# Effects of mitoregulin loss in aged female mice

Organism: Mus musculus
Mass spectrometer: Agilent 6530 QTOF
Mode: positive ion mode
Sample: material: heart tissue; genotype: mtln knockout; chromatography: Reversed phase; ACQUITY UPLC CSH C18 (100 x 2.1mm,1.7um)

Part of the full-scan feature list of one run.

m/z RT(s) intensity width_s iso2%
655.432 50 1.7e3 6 -
336.570 51 2.5e4 14 -
567.364 51 2.5e4 9 18
351.914 51 2.2e4 14 -
330.226 51 1.1e4 7 -
321.129 51 7.3e3 12 -
352.246 51 6.7e3 16 -
1007.688 51 6.5e3 11 22
376.270 51 5.1e3 6 -
448.233 51 3.7e3 9 -
309.130 51 3.0e3 14 -
362.246 51 3.0e3 8 -
364.246 51 2.8e3 4 -
493.260 51 2.5e3 5 -
482.840 51 1.9e3 5 -
535.824 52 8.7e3 15 -
337.106 52 5.9e3 9 -
125.015 52 4.7e3 10 -
444.248 52 4.4e3 13 -
310.204 52 3.8e3 12 -
184.169 52 3.8e3 11 -
447.277 52 3.4e3 16 -
1095.740 52 2.9e3 11 -
1064.566 52 2.8e3 5 -
570.388 52 2.8e3 16 -
549.881 52 2.7e3 15 -
1070.636 52 2.2e3 7 -
451.250 52 2.1e3 6 -
299.149 52 2.0e3 5 -
166.083 52 1.9e3 3 -
409.241 52 1.9e3 11 -
242.284 52 1.9e3 36 -
126.102 52 1.9e3 10 -
327.050 52 1.9e3 3 -
920.525 52 1.3e4 6 25
757.448 52 1.3e4 10 -
926.594 52 1.2e4 13 21
254.096 52 7.5e3 10 -
228.231 52 6.5e3 4 -
620.397 52 6.1e3 18 -
